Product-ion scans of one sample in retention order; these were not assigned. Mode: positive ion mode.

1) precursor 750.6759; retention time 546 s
59.063 | 29
88.114 | 293
361.277 | 24
365.320 | 32
369.346 | 24
370.357 | 32
451.385 | 53
453.383 | 62
709.374 | 86
750.666 | 999

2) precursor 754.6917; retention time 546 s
88.114 | 246
89.117 | 12
132.140 | 5
481.402 | 7
495.437 | 7
523.470 | 120
551.500 | 55
672.604 | 6
719.618 | 12
754.687 | 999

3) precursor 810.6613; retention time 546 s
184.073 | 999
337.274 | 376
465.396 | 745
489.390 | 453
489.414 | 283
491.410 | 681
523.494 | 556
537.458 | 754
565.473 | 395
808.009 | 291

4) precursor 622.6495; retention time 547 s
88.115 | 33
268.298 | 239
286.309 | 63
323.285 | 31
354.381 | 93
369.359 | 69
604.634 | 336
605.615 | 73
605.639 | 27
622.645 | 999

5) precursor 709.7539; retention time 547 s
88.114 | 212
264.266 | 157
369.346 | 317
370.358 | 710
371.358 | 237
429.375 | 425
646.653 | 697
674.591 | 999
674.652 | 148
709.752 | 568

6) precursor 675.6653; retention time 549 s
360.352 | 374
640.628 | 999
658.640 | 27
675.665 | 146

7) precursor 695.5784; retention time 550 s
135.114 | 20
287.275 | 25
309.240 | 39
327.248 | 99
369.351 | 252
580.536 | 743
678.523 | 15
695.583 | 999

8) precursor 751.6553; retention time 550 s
59.063 | 260
88.115 | 157
89.113 | 24
233.230 | 59
365.157 | 480
383.163 | 101
501.415 | 87
751.665 | 999

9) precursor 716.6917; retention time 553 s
59.064 | 241
369.359 | 6
412.349 | 11
601.512 | 5
711.593 | 6
714.415 | 8
716.691 | 999

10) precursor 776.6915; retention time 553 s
88.113 | 999
111.091 | 109
132.141 | 79
369.353 | 132
503.372 | 77
505.410 | 77
577.514 | 805
640.608 | 174
640.636 | 87
716.591 | 184

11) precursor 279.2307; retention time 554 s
98.976 | 913
121.031 | 67
149.022 | 999
158.012 | 55
158.997 | 459
159.033 | 603
201.044 | 469
219.054 | 151
219.090 | 191
279.232 | 289

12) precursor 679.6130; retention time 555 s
264.267 | 40
265.273 | 37
292.293 | 25
293.304 | 28
369.347 | 21
642.635 | 17
643.658 | 40
644.640 | 139
661.670 | 271
679.614 | 999

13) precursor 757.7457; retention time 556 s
69.050 | 45
83.085 | 41
88.113 | 25
100.114 | 392
184.075 | 98
337.235 | 342
338.243 | 377
397.287 | 36
696.585 | 107
697.582 | 999

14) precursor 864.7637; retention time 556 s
261.222 | 102
551.503 | 430
564.465 | 88
565.469 | 121
573.486 | 456
577.515 | 166
591.488 | 81
811.724 | 173
829.729 | 807
864.758 | 999

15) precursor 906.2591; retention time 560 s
207.032 | 16
221.085 | 40
281.053 | 46
295.101 | 14
341.019 | 59
355.070 | 119
415.040 | 16
429.089 | 187
503.105 | 20
906.260 | 999

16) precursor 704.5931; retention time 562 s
189.163 | 45
243.214 | 31
257.217 | 48
287.281 | 34
301.220 | 120
319.230 | 324
365.320 | 32
369.349 | 999
687.565 | 406
704.601 | 153

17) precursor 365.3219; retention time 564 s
84.083 | 12
142.078 | 32
155.086 | 34
157.097 | 51
203.054 | 97
222.123 | 20
282.137 | 34
365.318 | 999

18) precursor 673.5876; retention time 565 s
135.114 | 37
147.112 | 51
161.132 | 50
215.176 | 39
259.240 | 43
287.263 | 45
305.245 | 139
367.341 | 147
369.350 | 999
382.303 | 41

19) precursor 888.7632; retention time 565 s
277.216 | 89
569.456 | 85
575.502 | 99
577.520 | 219
589.482 | 309
591.499 | 83
615.499 | 480
853.729 | 68
871.740 | 738
888.759 | 999

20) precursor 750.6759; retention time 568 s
88.113 | 130
451.378 | 42
477.394 | 53
479.412 | 28
493.420 | 21
505.423 | 18
549.481 | 128
563.508 | 35
577.521 | 23
750.668 | 999

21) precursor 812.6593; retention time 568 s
184.074 | 429
197.079 | 999
203.176 | 153
243.211 | 160
515.416 | 380
539.393 | 237
573.482 | 178
599.507 | 273
744.613 | 203
795.631 | 656

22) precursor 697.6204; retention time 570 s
59.063 | 150
369.358 | 40
433.367 | 65
580.514 | 25
580.556 | 50
582.541 | 461
582.573 | 25
680.425 | 81
697.627 | 999

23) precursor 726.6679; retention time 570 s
88.113 | 52
439.377 | 81
453.394 | 169
467.410 | 311
481.424 | 250
495.434 | 39
509.458 | 314
523.477 | 26
537.487 | 164
726.662 | 999

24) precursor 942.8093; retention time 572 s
577.517 | 170
603.524 | 46
605.549 | 174
621.476 | 72
622.485 | 98
623.494 | 135
625.516 | 162
651.531 | 122
907.772 | 999
942.806 | 730

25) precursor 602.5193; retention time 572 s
88.113 | 298
280.269 | 46
602.517 | 999

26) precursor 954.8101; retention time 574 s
617.546 | 355
657.537 | 330
796.624 | 484
796.658 | 713
847.544 | 458
869.677 | 429
872.655 | 465
872.689 | 999
919.746 | 412
919.790 | 592

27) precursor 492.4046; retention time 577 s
88.117 | 25
102.129 | 999
307.113 | 102
369.002 | 61
369.016 | 46
411.105 | 53
419.240 | 216
475.178 | 34
475.293 | 46
492.407 | 343

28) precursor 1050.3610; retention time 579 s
88.113 | 564
184.075 | 608
1050.367 | 999

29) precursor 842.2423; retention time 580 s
495.437 | 222
496.439 | 374
543.453 | 227
545.456 | 999
547.477 | 348
597.490 | 213
599.504 | 223
601.518 | 238
824.695 | 495
825.686 | 301

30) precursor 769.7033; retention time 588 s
468.410 | 88
469.418 | 103
494.428 | 79
495.432 | 122
496.434 | 143
551.491 | 85
552.499 | 72
579.523 | 78
580.529 | 79
769.702 | 999

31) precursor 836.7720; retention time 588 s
88.113 | 236
523.474 | 47
549.487 | 65
551.501 | 94
563.464 | 19
577.518 | 178
579.527 | 17
605.551 | 34
819.706 | 18
836.763 | 999

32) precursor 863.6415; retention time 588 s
88.113 | 999
89.117 | 129
549.489 | 129
550.498 | 93
575.499 | 313
576.505 | 620
578.524 | 274
603.537 | 175
604.537 | 443
846.729 | 128

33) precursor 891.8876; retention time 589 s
116.143 | 413
576.510 | 168
578.523 | 332
591.476 | 235
604.546 | 436
605.566 | 198
856.730 | 472
874.729 | 477
874.778 | 334
891.890 | 999

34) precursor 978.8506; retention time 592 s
102.130 | 152
369.347 | 26
597.469 | 14
824.687 | 20
893.727 | 19
925.790 | 19
943.783 | 21
961.728 | 16
961.825 | 13
978.842 | 999

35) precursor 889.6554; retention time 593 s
88.113 | 469
575.505 | 234
576.502 | 303
577.518 | 531
578.523 | 999
601.520 | 75
602.522 | 210
604.535 | 136
872.748 | 202
889.647 | 330

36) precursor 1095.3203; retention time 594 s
59.063 | 64
59.071 | 20
1076.964 | 50
1095.325 | 999

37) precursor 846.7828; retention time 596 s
547.468 | 455
548.476 | 829
549.480 | 999
550.491 | 350
551.495 | 366
574.492 | 327
575.495 | 414
600.507 | 564
601.511 | 791
829.719 | 734

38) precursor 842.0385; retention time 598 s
88.112 | 965
88.117 | 203
89.116 | 999
102.130 | 219
509.444 | 488
552.496 | 254
567.496 | 258

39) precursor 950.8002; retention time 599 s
491.369 | 19
493.388 | 122
509.389 | 46
601.504 | 22
603.532 | 47
619.532 | 37
646.480 | 19
763.668 | 28
774.661 | 48
950.801 | 999

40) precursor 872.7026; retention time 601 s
573.484 | 300
574.491 | 696
575.498 | 999
576.505 | 719
577.511 | 767
598.491 | 560
599.496 | 730
600.506 | 194
601.507 | 265
855.733 | 893

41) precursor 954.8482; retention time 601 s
74.099 | 18
88.114 | 6
100.114 | 10
102.129 | 264
369.358 | 14
599.499 | 26
657.490 | 8
847.548 | 15
919.807 | 22
954.842 | 999

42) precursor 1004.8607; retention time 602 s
88.110 | 8
100.116 | 16
102.129 | 169
597.467 | 37
598.487 | 26
599.504 | 21
600.520 | 26
601.503 | 26
601.522 | 16
1004.854 | 999

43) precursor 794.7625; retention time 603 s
493.426 | 70
495.441 | 841
521.457 | 999
523.473 | 369
549.488 | 676
551.504 | 115
577.519 | 691
605.550 | 46
777.698 | 34

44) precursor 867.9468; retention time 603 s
88.114 | 999
89.117 | 266
549.493 | 292
550.486 | 437
551.499 | 208
552.502 | 198
554.525 | 165
578.525 | 139
579.531 | 262
580.524 | 212

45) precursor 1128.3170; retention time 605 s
221.084 | 34
281.051 | 44
295.103 | 19
341.018 | 26
355.070 | 120
429.089 | 130
503.108 | 38
577.130 | 15
1111.293 | 34
1128.315 | 999

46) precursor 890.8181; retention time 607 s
88.113 | 198
575.502 | 32
577.518 | 157
579.533 | 62
591.494 | 6
603.532 | 47
605.551 | 15
617.512 | 11
873.748 | 40
890.811 | 999

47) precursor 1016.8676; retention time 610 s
88.112 | 146
88.120 | 21
369.359 | 85
852.724 | 64
877.724 | 163
956.756 | 102
957.697 | 170
1016.856 | 999

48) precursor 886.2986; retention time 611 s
563.497 | 82
564.507 | 326
581.841 | 675
582.838 | 95
612.506 | 103
613.893 | 313
867.822 | 251
867.851 | 234
868.762 | 85
886.299 | 999

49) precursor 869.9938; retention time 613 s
88.113 | 489
89.116 | 217
547.487 | 348
549.498 | 149
553.506 | 333
561.500 | 218
572.579 | 999
575.502 | 620
601.510 | 208
852.698 | 124

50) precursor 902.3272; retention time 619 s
578.512 | 278
579.527 | 999
580.527 | 682
597.872 | 429
601.517 | 360
602.517 | 733
613.894 | 238
628.529 | 260
884.778 | 366
902.335 | 906

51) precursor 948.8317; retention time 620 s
116.143 | 60
311.240 | 59
341.307 | 115
601.517 | 92
603.536 | 999
627.536 | 752
647.507 | 235
649.524 | 218
651.537 | 150
931.779 | 271

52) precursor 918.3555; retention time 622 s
612.887 | 158
613.891 | 999
614.898 | 154
918.352 | 813

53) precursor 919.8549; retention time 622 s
88.114 | 38
612.889 | 34
613.893 | 501
614.897 | 999
615.901 | 107
919.853 | 192

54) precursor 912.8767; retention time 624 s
591.532 | 410
607.855 | 141
608.861 | 238
609.867 | 276
610.873 | 205
611.879 | 138
613.519 | 178
614.621 | 156
894.863 | 999
895.770 | 184

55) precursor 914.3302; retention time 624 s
608.859 | 33
609.867 | 352
610.873 | 386
611.879 | 298
612.884 | 166
613.890 | 63
614.893 | 8
895.865 | 25
914.328 | 999

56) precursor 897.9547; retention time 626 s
537.485 | 618
563.508 | 372
576.513 | 678
577.519 | 452
599.488 | 768
600.516 | 538
600.602 | 999
782.562 | 395
810.610 | 893
880.771 | 512

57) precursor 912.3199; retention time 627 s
591.544 | 30
607.856 | 243
608.862 | 295
609.870 | 246
610.873 | 198
611.878 | 76
612.885 | 111
894.877 | 45
905.762 | 82
912.316 | 999

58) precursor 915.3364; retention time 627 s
601.515 | 9
609.866 | 27
610.873 | 344
611.879 | 395
612.887 | 229
613.891 | 79
896.862 | 23
915.333 | 999

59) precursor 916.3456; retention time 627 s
610.878 | 43
611.880 | 492
612.886 | 419
613.893 | 150
614.899 | 22
916.342 | 999

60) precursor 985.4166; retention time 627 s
88.113 | 164
102.128 | 323
103.093 | 40
506.110 | 25
985.410 | 999

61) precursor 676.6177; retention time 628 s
147.124 | 40
203.180 | 47
368.154 | 84
369.325 | 42
369.352 | 999
616.175 | 300
616.191 | 55
641.597 | 56
641.620 | 28
641.654 | 139

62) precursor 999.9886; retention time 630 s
88.115 | 238
116.146 | 223
578.516 | 178
630.626 | 195
652.579 | 113
829.731 | 128
856.757 | 130
874.580 | 131
931.762 | 135
999.986 | 999

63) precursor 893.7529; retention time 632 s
59.066 | 88
323.106 | 67
551.508 | 155
551.531 | 61
576.378 | 96
577.515 | 55
577.532 | 83
828.664 | 106
858.699 | 134
893.746 | 999

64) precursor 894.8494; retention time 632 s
88.115 | 180
552.514 | 23
577.377 | 16
577.518 | 26
578.519 | 39
614.627 | 14
621.550 | 14
847.675 | 18
859.740 | 24
894.842 | 999

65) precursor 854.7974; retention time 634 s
551.503 | 34
552.506 | 60
553.506 | 159
554.511 | 179
555.515 | 80
578.523 | 100
579.527 | 225
580.531 | 280
581.528 | 194
854.795 | 999

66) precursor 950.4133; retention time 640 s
612.886 | 20
613.891 | 305
614.900 | 14
644.942 | 41
645.948 | 525
646.953 | 49
950.408 | 999

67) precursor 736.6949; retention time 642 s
88.077 | 97
88.114 | 581
116.145 | 53
179.002 | 87
369.342 | 48
431.288 | 133
683.576 | 70
701.580 | 283
719.601 | 54
736.689 | 999

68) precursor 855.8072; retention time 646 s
551.502 | 62
552.510 | 135
553.509 | 230
554.515 | 166
579.531 | 55
580.538 | 190
581.540 | 346
582.547 | 312
610.595 | 9
855.806 | 999

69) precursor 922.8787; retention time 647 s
88.113 | 143
575.509 | 16
577.513 | 18
601.522 | 11
623.505 | 14
625.519 | 17
649.516 | 12
887.699 | 10
905.738 | 11
922.875 | 999

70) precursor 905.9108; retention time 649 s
576.508 | 59
578.523 | 71
603.536 | 544
604.539 | 851
605.551 | 668
606.553 | 999
607.568 | 116
608.570 | 237
632.571 | 140
888.809 | 78

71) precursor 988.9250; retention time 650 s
74.101 | 13
88.114 | 21
102.130 | 290
579.534 | 29
872.768 | 45
953.954 | 20
971.710 | 15
971.732 | 15
971.836 | 20
988.922 | 999

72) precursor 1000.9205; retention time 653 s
88.115 | 135
579.539 | 29
689.655 | 32
866.819 | 48
1000.933 | 999

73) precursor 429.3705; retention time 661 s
88.112 | 32
103.133 | 39
163.112 | 73
165.091 | 273
190.101 | 40
205.125 | 57
219.134 | 58
275.195 | 42
411.368 | 99
429.374 | 999

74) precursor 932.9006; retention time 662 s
575.505 | 470
577.518 | 76
603.536 | 679
605.552 | 179
631.566 | 393
633.582 | 999
635.598 | 567
659.598 | 519
661.615 | 45
915.840 | 49

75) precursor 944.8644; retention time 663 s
575.508 | 65
601.521 | 35
603.536 | 166
633.590 | 40
645.576 | 133
645.600 | 55
649.608 | 50
659.602 | 55
671.597 | 75
944.858 | 999

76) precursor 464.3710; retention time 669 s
74.098 | 999
88.113 | 197
147.070 | 102
223.067 | 428
300.012 | 145
343.008 | 194
429.098 | 376
431.098 | 392
447.112 | 310
447.135 | 133

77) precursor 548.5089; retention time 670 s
88.112 | 67
107.050 | 192
149.059 | 438
163.112 | 135
167.068 | 196
317.106 | 51
419.351 | 677
475.411 | 999
489.262 | 64
531.488 | 137

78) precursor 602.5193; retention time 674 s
88.113 | 598
525.225 | 26
537.252 | 70
543.247 | 26
585.427 | 18
602.516 | 999

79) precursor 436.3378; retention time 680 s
88.114 | 665
149.024 | 999
279.157 | 421
315.940 | 224
375.938 | 244
376.028 | 305
376.082 | 183
391.284 | 872
419.309 | 516
436.336 | 855

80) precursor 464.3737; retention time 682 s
74.099 | 751
207.030 | 133
341.018 | 130
343.005 | 107
343.029 | 107
429.094 | 152
431.081 | 564
431.109 | 93
447.126 | 162
464.377 | 999

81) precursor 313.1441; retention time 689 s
65.041 | 58
80.947 | 90
91.056 | 826
105.029 | 123
149.023 | 999
187.032 | 92
205.087 | 110
238.969 | 59
269.036 | 145
313.148 | 461

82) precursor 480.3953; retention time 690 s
88.114 | 790
89.117 | 228
223.057 | 83
281.054 | 144
297.082 | 40
316.192 | 50
372.979 | 198
379.230 | 54
462.271 | 100
480.395 | 999

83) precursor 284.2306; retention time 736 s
88.113 | 999
114.960 | 138
161.096 | 198
163.969 | 619
179.993 | 173
199.178 | 175
239.152 | 158
249.183 | 212
267.152 | 202
284.230 | 725

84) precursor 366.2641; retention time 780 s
88.113 | 499
201.046 | 112
223.112 | 43
261.998 | 21
263.019 | 28
279.094 | 999
366.262 | 124

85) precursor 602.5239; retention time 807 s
88.113 | 510
525.222 | 52
555.267 | 27
602.519 | 999

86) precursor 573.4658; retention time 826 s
59.063 | 287
513.242 | 212
538.341 | 87
556.340 | 59
573.469 | 999

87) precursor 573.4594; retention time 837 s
59.064 | 999
253.983 | 283
455.222 | 630
513.183 | 268

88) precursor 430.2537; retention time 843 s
88.114 | 738
102.129 | 999
325.931 | 46
368.000 | 49

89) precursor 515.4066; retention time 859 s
88.113 | 68
88.121 | 34
143.017 | 452
329.211 | 278
413.267 | 146
437.211 | 810
455.220 | 999

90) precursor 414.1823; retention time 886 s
88.113 | 999
102.129 | 77
208.947 | 27
302.143 | 64
309.963 | 40
328.963 | 25
353.944 | 186
378.917 | 349
396.944 | 27
414.183 | 178

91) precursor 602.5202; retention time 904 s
88.114 | 596
212.122 | 20
537.261 | 43
555.266 | 55
602.520 | 999

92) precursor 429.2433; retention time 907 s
88.112 | 69
103.129 | 37
128.950 | 42
165.094 | 16
368.930 | 47
368.951 | 70
368.966 | 23
371.162 | 118
376.931 | 71
429.238 | 999

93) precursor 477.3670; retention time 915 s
88.110 | 336
263.088 | 145
345.089 | 999
417.008 | 549
417.127 | 366
460.278 | 866
477.365 | 392

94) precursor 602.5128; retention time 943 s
88.113 | 486
212.124 | 17
525.219 | 36
537.252 | 18
602.517 | 999

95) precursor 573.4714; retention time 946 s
59.064 | 234
573.465 | 999

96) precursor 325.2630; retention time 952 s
88.113 | 373
161.016 | 31
220.974 | 54
222.976 | 305
223.109 | 72
242.191 | 37
264.948 | 39
264.987 | 999
265.978 | 39

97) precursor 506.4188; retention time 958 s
88.113 | 316
116.143 | 999
506.423 | 542

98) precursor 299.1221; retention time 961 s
80.950 | 69
96.953 | 151
130.938 | 638
180.977 | 78
187.001 | 999
220.917 | 29
238.929 | 312
243.064 | 330

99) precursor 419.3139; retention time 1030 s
88.114 | 168
127.146 | 97
149.023 | 885
257.002 | 104
275.173 | 286
298.946 | 124
314.974 | 153
358.902 | 245
358.946 | 245
419.313 | 999

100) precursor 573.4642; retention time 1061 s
59.065 | 166
573.469 | 999

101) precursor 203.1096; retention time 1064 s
83.000 | 999
101.011 | 468
102.092 | 388
120.988 | 60
130.959 | 125
142.979 | 66
143.020 | 131
143.056 | 918
161.110 | 70
161.967 | 279

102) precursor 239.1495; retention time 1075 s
77.043 | 97
105.032 | 463
117.090 | 159
127.048 | 289
128.032 | 124
152.910 | 272
163.072 | 999
170.080 | 191
193.060 | 204
197.094 | 326

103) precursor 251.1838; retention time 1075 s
98.987 | 42
121.025 | 70
149.024 | 999
166.924 | 110
177.051 | 383
251.184 | 271

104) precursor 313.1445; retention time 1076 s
91.057 | 608
128.958 | 70
149.023 | 999
205.083 | 177
250.956 | 130

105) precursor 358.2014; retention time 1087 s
149.019 | 40
167.083 | 31
214.950 | 27
215.026 | 41
229.041 | 82
256.964 | 899
297.994 | 118
298.982 | 32
313.146 | 25
341.095 | 999

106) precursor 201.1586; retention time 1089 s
59.932 | 111
98.976 | 999
99.981 | 365
100.958 | 288
118.942 | 143
141.005 | 142
141.040 | 284
159.970 | 922
160.038 | 136
201.159 | 594

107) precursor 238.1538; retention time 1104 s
84.082 | 170
98.980 | 583
99.980 | 247
159.034 | 155
160.001 | 156
169.902 | 161
196.098 | 173
196.914 | 433
221.161 | 321
238.156 | 999

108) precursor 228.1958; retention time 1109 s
95.090 | 435
97.106 | 366
98.977 | 518
105.034 | 305
127.088 | 335
149.063 | 295
187.063 | 407
211.106 | 999
211.128 | 324
211.166 | 378

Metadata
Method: positive ion mode
Run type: pooled QC
Study: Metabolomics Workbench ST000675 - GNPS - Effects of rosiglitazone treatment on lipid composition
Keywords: Metabolomics Workbench, ST000675, MS analysis
